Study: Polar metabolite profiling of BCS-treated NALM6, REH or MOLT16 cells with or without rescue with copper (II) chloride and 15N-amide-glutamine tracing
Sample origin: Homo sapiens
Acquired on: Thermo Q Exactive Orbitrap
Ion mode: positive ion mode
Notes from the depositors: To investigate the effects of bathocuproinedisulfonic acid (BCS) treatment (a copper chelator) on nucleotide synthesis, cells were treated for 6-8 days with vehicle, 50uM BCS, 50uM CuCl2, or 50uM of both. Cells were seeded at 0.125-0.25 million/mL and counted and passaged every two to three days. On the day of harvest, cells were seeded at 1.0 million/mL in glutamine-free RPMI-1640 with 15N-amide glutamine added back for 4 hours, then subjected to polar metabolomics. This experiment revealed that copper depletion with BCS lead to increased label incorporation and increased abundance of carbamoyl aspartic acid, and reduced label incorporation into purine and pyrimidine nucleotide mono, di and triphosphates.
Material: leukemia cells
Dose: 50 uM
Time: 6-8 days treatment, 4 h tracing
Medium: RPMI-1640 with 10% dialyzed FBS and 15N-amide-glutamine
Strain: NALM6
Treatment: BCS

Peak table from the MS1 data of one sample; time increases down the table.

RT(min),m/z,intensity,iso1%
10.44,360.055,2.2e5,-
10.44,268.102,2.2e5,-
10.44,371.059,2.1e5,-
10.44,286.055,2.0e5,-
10.44,129.066,2.0e5,-
10.44,262.102,2.0e5,-
10.44,214.082,2.0e5,-
10.44,406.057,2.0e5,-
10.44,140.034,1.9e5,-
10.44,272.076,1.9e5,-
10.44,172.061,1.9e5,-
10.44,202.071,1.9e5,-
10.44,212.056,1.8e5,-
10.44,142.050,1.8e5,-
10.44,223.092,1.7e5,-
10.44,188.055,1.7e5,-
10.44,249.071,1.7e5,-
10.44,367.096,1.7e5,-
10.44,328.067,1.7e5,-
10.44,241.081,1.7e5,-
10.44,153.066,1.6e5,-
10.44,217.082,1.6e5,-
10.44,118.050,1.5e5,-
10.44,343.112,1.5e5,-
10.44,169.061,1.4e5,-
10.44,425.139,1.3e5,-
10.44,405.112,1.3e5,-
10.44,194.118,1.3e5,-
10.44,127.050,1.1e5,-
10.44,95.013,1.1e5,-
10.51,125.084,5.1e5,-
10.51,153.077,3.5e5,-
10.51,137.082,3.4e5,-
10.51,113.071,1.6e5,-
10.51,140.082,1.5e5,-
10.53,196.120,4.7e5,-
10.53,102.128,3.8e5,-
10.53,101.071,3.1e5,-
10.53,95.060,1.4e5,-
10.56,242.066,8.4e5,-
10.56,315.071,8.1e5,-
10.56,232.081,7.6e5,-
10.56,294.081,6.2e5,-
10.56,339.102,6.1e5,-
10.56,319.076,4.1e5,-
10.56,259.092,3.4e5,-
10.56,444.078,3.1e5,-
10.56,289.054,2.6e5,-
10.56,190.071,2.1e5,-
10.56,361.123,1.7e5,-
10.56,172.061,1.5e5,-
10.56,250.055,1.4e5,-
10.56,262.091,1.1e5,-
10.56,310.110,8.5e4,-
10.58,224.076,8.0e5,-
10.58,131.047,7.9e5,-
10.58,486.090,6.5e5,-
10.58,307.076,5.5e5,-
10.58,428.035,5.3e5,-
10.58,333.085,5.3e5,-
10.58,409.110,3.7e5,-
10.58,258.109,3.7e5,-
10.58,245.113,3.1e5,-
10.58,195.003,2.7e5,-
10.58,368.081,2.6e5,-
10.58,344.057,2.6e5,-
10.58,220.082,2.4e5,-
10.58,359.069,2.3e5,-
10.58,233.076,2.3e5,-
10.58,290.086,2.1e5,-
10.58,97.028,2.1e5,-
10.58,336.091,2.1e5,-
10.58,300.069,2.0e5,-
10.58,371.128,1.8e5,-
10.58,262.102,1.7e5,-
10.58,426.067,1.6e5,-
10.58,305.097,1.6e5,-
10.58,125.000,1.5e5,-
10.58,362.069,1.4e5,-
10.58,187.021,1.2e5,-
10.58,163.072,1.2e5,-
10.58,302.086,1.1e5,-
10.58,139.050,1.1e5,-
10.58,70.065,1.1e5,-
10.58,275.076,1.0e5,-
10.58,253.008,8.9e4,-
10.58,206.055,8.7e4,-
10.58,142.123,7.7e4,-
10.61,329.144,7.3e5,-
10.61,139.123,5.6e5,-
10.61,269.099,5.0e5,-
10.61,280.136,4.9e5,-
10.61,350.071,4.5e5,-
10.61,296.130,3.4e5,-
10.61,239.148,2.5e5,-
10.61,390.063,2.4e5,-
10.61,171.040,1.5e5,-
10.61,444.378,1.5e5,-
10.61,721.503,1.5e5,-
10.61,461.358,1.4e5,-
10.61,134.118,1.4e5,-
10.61,128.144,1.4e5,-
10.61,157.134,1.2e5,-
10.61,454.118,1.2e5,-
10.61,144.139,1.1e5,-
10.61,150.128,1.1e5,-
10.61,309.226,1.1e5,-
10.61,198.186,1.0e5,-
10.61,160.133,9.5e4,-
10.61,163.080,8.8e4,-
10.61,421.334,8.5e4,-
10.61,309.092,8.3e4,-
10.61,332.044,8.2e4,-
10.61,212.212,7.9e4,-
10.63,228.195,5.6e5,-
10.63,283.018,4.1e5,-
10.63,243.026,3.4e5,-
10.63,201.051,3.3e5,-
10.63,209.003,3.0e5,-
10.63,173.202,2.5e5,-
10.63,357.054,2.4e5,-
10.63,332.060,2.2e5,-
10.63,246.060,2.1e5,-
10.63,333.104,2.1e5,-
10.63,390.102,2.0e5,-
10.63,353.106,1.7e5,-
10.63,375.089,1.7e5,-
10.63,244.044,1.7e5,-
10.63,248.087,1.7e5,-
10.63,189.197,1.5e5,-
10.63,265.102,1.5e5,-
10.63,146.981,1.1e5,-
10.63,183.041,1.1e5,-
10.63,460.203,1.1e5,-
10.63,363.066,1.0e5,-
10.63,178.123,9.5e4,-
10.63,290.050,9.1e4,-
10.63,399.143,8.4e4,-
10.63,760.578,8.3e4,-
10.66,329.047,1.1e5,-
10.66,391.085,8.8e4,-
10.66,242.175,7.4e4,-
10.68,88.112,1.2e5,-
10.71,342.101,1.3e5,-
10.73,595.202,6.6e5,25
10.73,262.050,6.6e5,-
10.73,264.071,5.1e5,-
10.73,347.057,2.9e5,-
10.73,475.095,1.8e5,-
10.73,312.091,1.3e5,-
10.73,472.129,1.1e5,-
10.73,336.076,1.1e5,-
10.73,223.075,9.8e4,-
10.73,397.164,7.4e4,-
10.76,232.042,4.5e5,-
10.76,295.076,3.8e5,-
10.76,317.047,2.4e5,-
10.76,408.112,2.0e5,-
10.76,214.032,1.9e5,-
10.78,118.079,6.5e5,-
10.78,203.053,2.9e5,-
10.78,144.982,2.8e5,-
10.78,342.042,2.7e5,-
10.78,164.085,2.0e5,-
10.78,244.078,8.9e4,-
10.78,123.100,8.7e4,-
10.78,467.115,8.1e4,-
10.78,176.962,6.8e4,-
10.81,110.071,2.1e5,-
10.81,289.066,1.3e5,-
10.81,529.083,1.3e5,-
10.81,324.058,9.6e4,-
10.83,369.052,5.5e5,15
10.83,447.066,1.5e5,-
10.83,234.077,1.3e5,-
10.83,261.021,1.2e5,-
10.83,478.062,1.1e5,-
10.83,448.107,9.6e4,-
10.83,358.075,8.8e4,-
10.83,431.079,8.0e4,-
10.86,273.036,6.7e5,-
10.86,389.129,3.9e5,-
10.86,306.081,3.2e5,-
10.86,313.028,2.3e5,-
10.86,150.998,1.5e5,-
10.86,345.041,1.4e5,-
10.86,477.084,1.3e5,-
10.86,346.075,1.3e5,-
10.86,164.091,1.0e5,-
10.86,260.037,8.2e4,-
10.86,322.112,7.6e4,-
10.86,222.982,7.5e4,-
10.86,245.026,6.8e4,-
10.88,489.085,5.6e5,19
10.88,299.036,1.4e5,-
10.88,161.056,1.2e5,-
10.88,251.185,1.1e5,-
10.88,279.081,1.1e5,-
10.91,459.074,1.2e5,-
10.93,484.129,2.4e5,-
10.93,318.092,1.4e5,-
10.93,302.242,8.2e4,-
10.96,318.080,5.0e5,-
10.96,277.054,1.4e5,-
10.96,288.082,7.2e4,-
10.96,281.037,7.0e4,-
10.98,385.037,1.9e5,-
10.98,338.090,9.2e4,-
10.98,389.080,9.1e4,-
10.98,151.097,8.9e4,-
10.98,379.097,7.1e4,-
11.00,367.097,1.3e5,-
11.00,243.060,1.2e5,-
11.00,363.102,1.1e5,-
11.00,326.047,9.6e4,-
11.00,200.019,7.9e4,-
11.03,331.076,1.6e5,-
11.03,567.968,1.5e5,-
11.03,196.061,1.5e5,-
11.03,200.056,1.5e5,-
11.03,182.045,1.2e5,-
11.03,573.995,9.7e4,-
11.03,421.108,9.1e4,-
11.03,380.081,8.9e4,-
11.03,410.121,8.7e4,-
11.03,448.120,8.3e4,-
11.03,395.091,7.8e4,-
11.03,406.096,7.5e4,-
11.03,330.043,7.5e4,-
11.03,113.071,7.1e4,-
11.03,333.093,7.1e4,-
11.03,281.139,6.7e4,-
11.05,122.097,6.1e5,-
11.05,236.076,4.8e5,-
11.05,363.054,4.4e5,-
11.05,213.099,3.9e5,-
11.05,589.009,3.0e5,35
11.05,437.091,2.7e5,-
11.05,324.091,2.3e5,-
11.05,282.081,2.2e5,-
11.05,292.065,1.8e5,-
11.05,349.086,1.8e5,-
11.05,547.001,1.4e5,-
11.05,745.991,1.1e5,-
11.05,545.961,9.7e4,-
11.05,551.955,9.6e4,-
11.05,663.452,8.9e4,-
11.05,525.031,8.0e4,-
11.05,238.056,6.8e4,-
11.08,340.086,8.2e5,14
11.08,320.060,5.4e5,-
11.08,286.055,2.5e5,-
11.08,313.065,1.6e5,-
11.08,139.018,1.6e5,-
11.08,200.040,1.1e5,-
11.08,245.193,1.0e5,-
11.08,259.045,1.0e5,-
11.08,533.966,8.5e4,-
11.08,243.049,8.0e4,-
11.08,629.942,7.8e4,-
11.08,278.050,7.5e4,-
11.08,219.050,7.4e4,-
11.08,81.999,6.9e4,-
11.10,260.076,4.4e5,-
11.10,275.039,4.1e5,-
11.10,338.071,3.6e5,-
11.10,308.097,3.3e5,-
11.10,175.072,2.8e5,-
11.10,214.091,2.8e5,-
11.10,239.139,2.7e5,-
11.10,759.969,2.6e5,-
11.10,627.946,2.5e5,-
11.10,274.055,2.2e5,-
11.10,753.965,1.8e5,-
11.10,335.059,1.7e5,-
11.10,310.076,1.6e5,-
11.10,426.067,1.6e5,-
11.10,150.027,1.4e5,-
11.10,254.086,1.4e5,-
11.10,370.096,1.3e5,-
11.10,97.028,1.2e5,-
11.10,167.034,1.1e5,-
11.10,426.089,1.1e5,-
11.10,454.997,1.1e5,-
11.10,233.015,1.0e5,-
11.10,165.051,1.0e5,-
11.10,229.199,9.6e4,-
11.10,290.049,9.1e4,-
11.10,560.923,8.9e4,-
11.10,256.263,8.3e4,-
11.10,376.086,7.3e4,-
11.10,470.113,6.9e4,-
11.13,246.984,6.4e5,-
11.13,303.046,5.2e5,-
11.13,405.008,3.9e5,-
11.13,420.331,3.3e5,-
11.13,366.101,3.2e5,-
11.13,406.004,2.7e5,-
11.13,585.085,2.5e5,-
11.13,584.088,2.4e5,-
11.13,261.060,2.3e5,-
11.13,252.071,1.9e5,-
11.13,191.019,1.9e5,-
11.13,222.061,1.4e5,-
11.13,436.107,1.1e5,-
11.13,147.092,9.9e4,-
11.13,216.018,9.2e4,-
11.13,135.102,8.6e4,-
11.13,338.341,8.4e4,-
11.13,601.952,8.3e4,-
11.13,734.060,7.8e4,-
11.13,97.991,7.3e4,-
11.13,169.013,6.6e4,-
11.15,348.069,5.8e5,-
11.15,529.988,4.8e5,-
11.15,259.055,4.7e5,-
11.15,180.051,4.2e5,-
11.15,441.066,2.6e5,-
11.15,305.049,1.9e5,-
11.15,194.085,1.5e5,-
11.15,241.045,1.5e5,-
11.15,476.102,1.4e5,-
11.15,262.055,7.9e4,-
11.15,155.034,7.8e4,-
11.15,186.040,7.3e4,-
11.18,308.061,1.9e5,-
11.18,422.035,1.6e5,-
11.18,423.032,1.5e5,-
11.18,279.070,1.4e5,-
11.18,358.097,1.2e5,-
11.18,476.033,1.1e5,-
11.18,343.038,9.0e4,-
11.18,327.031,6.7e4,-
11.20,244.190,6.2e5,-
11.20,277.066,2.0e5,-
11.20,287.039,1.8e5,-
11.20,268.066,1.7e5,-
11.20,348.091,1.5e5,-
11.20,428.105,1.2e5,-
11.20,452.103,1.1e5,-
11.20,176.038,1.0e5,-
11.20,178.951,8.9e4,-
11.20,175.090,8.8e4,-
11.20,424.108,8.7e4,-
11.20,434.091,8.0e4,-
11.20,170.058,7.0e4,-
11.20,214.180,6.9e4,-
11.20,123.081,6.6e4,-
11.22,447.018,3.7e5,-
11.22,280.065,2.8e5,-
11.22,350.061,1.0e5,-
11.22,571.198,8.7e4,-
11.22,317.060,7.0e4,-
11.22,195.003,6.9e4,-
11.25,364.064,4.2e5,-
11.25,195.977,1.2e5,-
11.25,431.102,1.2e5,-
11.25,152.057,1.0e5,-
11.25,302.048,8.7e4,-
11.27,434.105,1.3e5,-
11.27,441.079,1.3e5,-
11.27,134.039,1.1e5,-
11.27,438.123,8.8e4,-
11.30,310.057,7.9e5,11
11.30,178.054,3.6e5,-
11.30,382.077,2.9e5,-
11.30,387.063,2.4e5,-
11.30,335.071,1.7e5,-
11.30,707.008,1.6e5,45
11.30,134.049,1.5e5,-
11.30,469.000,1.1e5,-
11.30,411.104,1.1e5,-
11.30,142.123,8.2e4,-
11.32,354.090,6.0e5,-
11.32,156.027,3.7e5,-
11.32,430.030,1.5e5,-
11.32,222.108,1.4e5,-
11.32,319.112,1.0e5,-
11.32,243.026,9.7e4,-
11.32,290.268,8.3e4,-
11.32,185.092,7.7e4,-
11.32,375.074,7.4e4,-
11.35,355.086,5.3e5,-
11.35,74.024,5.2e5,-
11.35,216.003,3.9e5,-
11.35,251.087,2.7e5,-
11.35,283.018,1.9e5,-
11.35,353.092,1.6e5,-
11.35,157.061,1.5e5,-
11.35,127.039,1.4e5,-
11.35,261.036,1.3e5,-
11.35,281.098,1.1e5,-
11.35,70.029,1.0e5,-
11.35,706.011,8.8e4,-
11.35,207.005,7.3e4,-
11.35,392.968,6.6e4,-
11.37,132.042,3.3e5,-
11.37,377.069,2.7e5,-
11.37,376.071,2.5e5,-
11.37,223.105,2.4e5,-
